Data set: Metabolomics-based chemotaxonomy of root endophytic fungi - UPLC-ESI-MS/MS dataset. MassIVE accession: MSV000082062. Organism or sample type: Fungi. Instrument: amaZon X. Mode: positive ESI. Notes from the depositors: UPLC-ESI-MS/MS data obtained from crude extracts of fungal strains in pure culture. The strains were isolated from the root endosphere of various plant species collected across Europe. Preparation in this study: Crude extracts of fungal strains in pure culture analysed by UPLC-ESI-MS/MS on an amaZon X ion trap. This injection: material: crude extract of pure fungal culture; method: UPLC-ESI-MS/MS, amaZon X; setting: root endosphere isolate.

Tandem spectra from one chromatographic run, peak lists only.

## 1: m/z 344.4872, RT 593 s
115.0837 109
240.2359 284
246.0386 113
259.1465 118
267.0595 122
279.1265 110
282.2416 274
283.1240 114
283.9963 116
300.2583 999
302.2167 93
325.0752 232
326.2148 360
327.2062 224

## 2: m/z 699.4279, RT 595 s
355.1391 138
367.1651 140
373.1378 141
381.1465 122
385.1668 999
386.1174 237
427.2404 431
513.2158 182
654.0307 123
663.2659 124
679.1093 350
680.2224 338
681.1144 835
682.1467 428

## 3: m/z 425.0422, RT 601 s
171.1051 125
211.0586 171
213.1476 111
227.0740 123
229.1020 338
265.1216 111
267.1525 182
283.1544 112
319.1633 263
389.2174 761
390.2325 201
405.1967 257
407.2052 999
408.1861 157

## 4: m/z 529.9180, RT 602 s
318.2739 471
335.1697 147
361.0698 102
427.1658 999
428.1023 317
437.0699 168
438.1469 485
452.1479 246
453.1471 542
454.1187 176
511.2859 249
512.4373 173
513.2256 129
528.1633 165

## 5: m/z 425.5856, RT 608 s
187.0793 160
209.1289 583
227.1262 218
243.0593 439
244.0843 844
245.1161 463
246.0856 100
249.1440 172
257.1186 114
267.1276 999
268.1003 272
285.1217 626
407.2417 345
408.2415 111

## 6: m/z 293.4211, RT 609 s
107.1388 83
109.0822 325
137.0275 876
147.0853 123
155.0706 130
165.1145 630
173.0343 149
191.1275 107
215.0673 78
229.1591 102
239.1281 186
257.1756 146
275.1484 999
276.1396 105

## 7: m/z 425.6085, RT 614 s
209.1080 676
227.0931 215
243.1309 409
244.1076 802
245.1140 745
249.1365 272
267.1183 999
268.1627 235
285.1568 632
389.2485 205
406.2079 300
407.2496 783
408.2541 274
409.2424 694

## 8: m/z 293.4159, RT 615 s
107.0603 80
109.1018 249
137.0642 872
145.1492 79
147.1477 65
155.0612 76
163.1276 66
165.0880 311
169.1071 70
191.1319 75
205.1287 77
239.1184 67
257.1200 158
275.1489 999

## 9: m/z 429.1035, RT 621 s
123.1539 42
175.1196 94
187.1114 56
267.1342 56
269.1057 116
283.1686 66
285.1459 94
327.1836 60
391.2440 171
392.2667 57
393.2426 49
409.2526 999
410.2250 277
411.2885 262

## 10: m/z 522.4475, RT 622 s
184.0329 999
185.0952 58
232.0531 17
338.0563 16
354.8977 45
410.2463 15
423.8091 18
481.0217 17
485.3343 16
487.2409 15
497.4592 16
504.3044 799
505.2654 177
506.1350 21

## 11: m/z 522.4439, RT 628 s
184.0385 419
184.9956 39
258.0048 12
266.0843 11
328.2625 11
425.3282 13
475.1448 13
493.1519 12
502.2340 25
503.2285 38
504.2915 999
505.2688 291
506.2784 54
511.9266 12

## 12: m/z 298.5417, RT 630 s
158.1781 64
161.1604 81
179.9979 295
180.9460 86
211.0469 60
239.1129 78
253.1646 71
269.0369 89
279.1451 476
279.7659 406
280.0652 999
281.0628 77
285.1034 64
285.8343 128

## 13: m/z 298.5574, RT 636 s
154.0218 234
180.0520 468
180.9410 220
205.0218 185
211.1744 265
215.0530 213
243.1172 467
253.1915 174
268.2703 536
271.1467 352
277.2252 204
278.1266 974
280.0390 999
281.0571 368

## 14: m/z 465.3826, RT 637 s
239.0817 138
267.1129 553
268.0762 227
281.0957 176
296.0876 401
339.0984 122
343.1082 112
407.2674 139
445.1902 455
446.1527 153
447.2226 999
448.2333 487
449.1389 169
454.7100 116

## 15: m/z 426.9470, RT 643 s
191.0914 273
227.0949 180
229.1751 175
267.1253 247
269.1643 229
283.1700 280
285.1191 420
339.1514 178
369.2202 999
370.2336 192
391.2097 227
407.2597 308
409.2402 807
410.2410 181

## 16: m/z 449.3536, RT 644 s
133.0005 874
200.8033 360
319.2747 293
347.1874 524
372.9594 305
385.6781 360
387.3237 557
388.1961 522
391.2269 999
404.9294 355
429.9915 377
430.2430 402
431.1022 649
447.1477 438

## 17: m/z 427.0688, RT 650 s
123.1514 166
261.1029 195
267.1588 154
269.1912 136
271.1328 217
283.1467 278
284.1365 133
285.1692 250
287.1304 225
325.1658 112
339.1707 381
407.2090 274
409.2563 999
410.2383 294

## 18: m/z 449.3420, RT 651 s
148.9989 231
351.0750 230
376.1213 662
377.1803 395
385.1188 253
393.1398 196
403.2299 197
405.2394 312
429.1519 459
429.3156 233
430.3159 365
431.2216 999
432.2515 745
433.2153 427

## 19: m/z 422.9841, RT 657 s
197.0649 75
257.0738 77
281.1203 297
283.1321 92
299.1027 111
335.1532 88
341.2545 979
342.2179 218
365.2647 80
377.2070 73
403.2478 186
404.2036 76
405.2182 999
406.2584 124

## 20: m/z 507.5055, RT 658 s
155.0159 121
171.0061 258
243.0303 356
259.0676 144
271.1306 768
287.1014 124
381.1223 999
382.1100 225
421.1932 651
422.1490 180
458.0533 92
488.2385 94
489.1194 194
491.2662 673

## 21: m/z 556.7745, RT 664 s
264.0248 66
282.0546 254
283.1070 27
284.0800 94
300.0458 64
302.0819 29
318.2594 108
480.2496 46
520.2838 365
521.2979 143
522.2950 145
538.2898 999
539.2261 335
540.2597 345

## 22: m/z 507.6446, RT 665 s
271.1819 492
381.1742 999
407.3043 249
421.0835 235
422.1720 227
433.2898 267
452.0905 202
460.1615 305
461.1104 344
470.9977 209
471.2258 558
488.2299 468
489.1474 712
491.1506 719

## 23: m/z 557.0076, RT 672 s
264.0493 104
282.0437 273
283.0365 45
284.0737 97
300.2031 137
302.1165 48
318.2737 248
520.2635 378
521.2322 114
522.2501 131
538.2321 999
539.2612 394
540.2706 411
541.3164 78

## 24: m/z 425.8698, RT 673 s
265.1403 178
267.1342 250
269.1418 203
283.0812 204
285.1546 293
299.1418 291
324.3292 191
337.1534 101
389.0990 154
391.2715 116
406.3007 147
407.2201 999
408.2691 327
409.2743 554

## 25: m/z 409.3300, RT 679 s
171.0770 293
173.0755 600
187.0962 186
211.0588 174
239.0927 349
265.1284 290
267.1242 259
283.1284 209
285.1464 226
293.1050 221
321.2165 236
337.1123 179
391.2223 999
392.2411 260

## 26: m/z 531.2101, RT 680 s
272.0384 658
273.0314 680
273.9742 999
451.2089 570
473.3533 658
474.2895 318
479.2671 301
495.1273 338
508.7295 380
511.2913 792
512.2002 825
513.2350 663
514.1368 485
515.2213 253

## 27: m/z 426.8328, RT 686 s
281.1793 67
299.1336 36
301.0913 33
309.0646 39
327.1718 28
365.1461 999
366.1286 203
369.1194 42
381.2367 32
391.2573 40
407.2183 100
408.2500 45
409.2647 131
410.2686 37

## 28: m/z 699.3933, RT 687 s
309.1261 329
353.1011 254
369.1532 999
371.1300 297
425.2030 187
529.1400 726
530.1243 358
662.1719 147
663.2417 169
664.1421 133
666.3017 135
680.1952 292
681.1390 382
682.0755 298

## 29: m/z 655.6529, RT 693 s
293.1218 536
294.1420 126
295.0962 57
297.0851 54
311.0742 44
341.0916 999
342.0730 172
355.1047 52
513.1327 325
514.0902 88
515.1145 46
611.1824 128
611.3317 42
612.1670 59

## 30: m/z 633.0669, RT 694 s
241.2079 68
251.1261 66
269.1514 93
279.1749 53
287.1375 122
297.1634 181
301.1101 674
302.1038 111
315.1321 597
316.1217 119
333.1359 999
334.1175 196
615.2530 33
615.8129 46

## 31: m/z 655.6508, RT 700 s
262.9558 29
293.1306 378
294.0901 63
295.0568 54
311.1022 70
337.1153 24
341.0823 999
342.0899 179
355.1352 75
513.1418 233
514.1763 82
611.2825 99
613.2728 37
640.2589 36

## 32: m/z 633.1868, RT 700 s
237.1094 47
241.1391 62
269.2279 139
271.2368 60
279.1776 108
297.1092 198
298.1482 86
301.0729 480
302.0564 62
315.1398 632
316.1331 149
333.1262 999
333.7125 59
334.1404 234

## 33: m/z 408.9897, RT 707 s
171.0244 109
173.1157 155
199.0901 167
213.1039 115
239.1142 100
249.1313 128
265.1133 217
267.1182 999
268.1410 265
309.1901 128
321.1718 143
335.1441 146
389.2114 267
391.2357 356

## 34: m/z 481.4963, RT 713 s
177.1781 11
283.1191 42
353.2730 10
355.1434 999
356.1641 248
357.2319 23
372.1697 22
383.1029 36
409.6914 11
462.1205 12
463.2242 37
464.1841 13
465.2432 124
466.1432 17

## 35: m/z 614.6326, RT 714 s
177.0624 35
221.0801 38
264.9785 29
271.1761 49
309.0028 49
315.1545 80
415.1666 219
416.1807 29
509.2654 31
553.3170 47
554.3149 29
595.1929 25
597.2947 999
598.3277 219

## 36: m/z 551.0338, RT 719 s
294.2526 42
321.0887 35
484.2284 93
486.2912 88
496.2104 37
502.2649 71
503.2729 60
504.3037 111
514.2550 619
515.2817 170
516.2571 254
532.2290 999
533.2595 348
534.3127 499

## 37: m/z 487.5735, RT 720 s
305.0536 355
315.2364 459
336.0845 459
344.2096 307
359.1718 330
425.2768 999
426.1177 331
439.9656 410
443.1485 627
447.9263 497
451.1355 376
453.3657 342
471.0774 676
471.3364 355

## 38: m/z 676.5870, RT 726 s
218.0817 156
232.1059 46
336.1181 800
337.1082 125
350.1564 554
351.1229 66
354.0868 90
449.2036 205
463.2104 242
464.2198 57
549.2424 498
550.1903 99
563.2357 999
564.1947 225

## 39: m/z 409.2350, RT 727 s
155.0744 201
171.0452 258
173.0867 999
197.0739 202
199.1198 296
213.0640 380
225.1485 206
249.1324 368
251.1021 317
265.1099 613
267.1206 416
321.1641 210
391.2890 512
392.2745 317

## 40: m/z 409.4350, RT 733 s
123.1298 160
173.1675 227
197.0727 170
265.1340 322
267.1242 632
268.0884 152
269.1824 178
283.0683 218
311.1208 290
321.2018 194
351.2260 198
391.2361 999
392.2079 285
393.2628 361

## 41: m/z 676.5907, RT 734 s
232.1060 145
336.0771 892
337.1336 138
350.1349 438
463.2050 145
464.1710 127
549.2203 475
563.2241 999
564.1943 243
601.0885 133
657.3972 124
658.1264 127
659.2331 176
660.2473 137

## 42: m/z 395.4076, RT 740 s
185.0826 163
201.0688 147
228.2913 173
251.1150 194
265.1719 124
269.1511 244
283.1761 171
293.1626 440
294.1299 183
311.2597 466
325.1091 183
335.2449 192
376.2332 223
377.2316 999

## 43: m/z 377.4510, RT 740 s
159.1123 596
171.1398 384
197.0216 157
208.0843 186
251.0958 276
259.1781 202
265.0702 148
291.1909 473
306.2093 197
315.9908 207
323.2720 225
346.2427 999
358.1719 188
359.0409 211

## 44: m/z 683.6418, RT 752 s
199.0337 42
293.1430 468
294.1656 82
323.1157 34
325.2102 35
337.1164 29
355.1510 56
369.1199 999
370.1210 121
469.0917 31
512.1469 43
513.1654 315
639.2703 170
640.3144 37

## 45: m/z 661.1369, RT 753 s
193.0805 137
287.1286 129
297.0651 135
300.1156 76
315.2106 413
316.1617 78
328.8736 192
329.1023 740
330.1710 207
333.1218 999
333.8377 105
334.0745 307
643.3036 87
643.6184 100

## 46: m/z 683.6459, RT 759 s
293.0972 356
294.0891 65
311.1154 36
325.0837 24
337.0748 21
351.1852 19
355.1074 93
356.0489 24
369.1295 999
370.1646 160
426.0576 29
513.1232 220
514.1444 62
639.3164 87

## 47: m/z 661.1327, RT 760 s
251.2672 74
269.1877 105
279.1369 51
287.2091 106
297.0779 186
315.1177 661
316.1276 93
329.1201 776
330.1405 204
333.1216 999
334.1363 235
642.3684 112
643.2640 124
644.1776 56

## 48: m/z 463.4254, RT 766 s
231.0905 30
335.1207 25
338.0758 26
338.2522 41
355.1807 999
356.1330 180
357.1668 51
417.6788 22
420.2032 55
445.1758 67
446.2156 51
447.2075 969
448.1821 30
453.6665 22

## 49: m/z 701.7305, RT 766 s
433.1583 149
434.2381 118
435.2237 359
436.1960 75
601.2738 267
602.2386 107
603.2422 336
604.2433 90
605.2776 52
669.2491 999
670.2212 391
683.2855 65
684.2260 61
699.3973 387

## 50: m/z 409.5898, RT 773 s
211.1169 266
227.1085 268
229.1202 290
249.1223 214
265.1163 221
267.1257 792
269.1253 268
283.1524 383
284.1102 999
285.1583 770
351.1779 301
352.2012 213
390.2194 539
391.2190 829

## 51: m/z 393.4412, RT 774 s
249.1236 173
265.1999 104
267.1403 435
268.1240 154
269.1545 329
291.1524 111
295.1697 160
305.1161 110
309.1916 293
323.1631 999
324.1921 194
335.2292 189
375.2692 976
376.2432 168

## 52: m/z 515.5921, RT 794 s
256.2384 813
283.1050 340
288.0530 402
304.8353 355
306.1949 317
416.2115 290
417.2097 370
430.2097 849
456.4285 262
471.4444 343
493.3289 395
495.2884 999
496.3635 546
506.3031 319

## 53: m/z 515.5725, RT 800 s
311.2094 418
331.0217 432
343.1149 524
378.8657 314
395.3347 347
402.1479 320
403.2466 443
447.8972 373
462.1157 328
471.1291 799
496.2131 688
497.3092 999
499.1912 703
501.8336 443

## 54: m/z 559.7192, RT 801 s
276.1211 351
276.8694 396
277.1044 338
303.0164 329
304.2240 468
357.1521 361
439.0244 638
483.1160 375
513.2018 329
515.2554 466
540.2852 685
541.2444 999
543.3074 458
551.2193 440

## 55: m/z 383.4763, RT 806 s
228.9905 38
255.2200 34
336.1128 189
339.1859 38
340.1175 86
341.0917 999
342.0497 97
343.0734 43
360.7412 41
361.0098 48
361.2301 34
363.3015 111
363.6947 35
365.2404 147

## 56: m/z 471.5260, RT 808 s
343.7026 336
357.0615 296
359.1917 793
361.1948 691
369.1812 304
425.1852 665
426.3106 376
427.1274 347
435.3257 561
437.1755 324
452.3834 295
453.2673 999
454.3065 588
455.3333 467

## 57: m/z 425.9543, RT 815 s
189.0719 113
267.0674 189
281.2120 123
283.1288 230
285.1547 320
299.1678 153
325.1862 121
365.1480 124
379.2394 186
381.2632 142
391.2067 244
407.2411 758
408.3000 353
409.2452 999

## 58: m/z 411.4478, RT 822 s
161.0828 62
173.1542 66
175.0984 62
227.0537 67
229.1691 80
241.0709 66
269.1613 296
271.1010 78
287.1193 77
295.2547 70
341.2078 98
353.2563 999
354.2105 330
393.2659 163

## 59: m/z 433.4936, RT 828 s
251.0934 189
283.0844 144
303.0799 139
304.9918 259
307.0426 169
353.1157 143
391.3934 216
395.2359 206
396.2707 362
413.3187 999
414.3889 996
415.2593 436
416.2597 133
422.7408 186

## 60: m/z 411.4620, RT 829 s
229.0906 142
241.0821 166
251.1676 149
267.1577 174
269.1631 472
285.1062 275
325.1766 232
341.1948 168
353.2224 999
354.1993 193
391.2421 206
392.2406 177
393.2686 535
394.3136 153
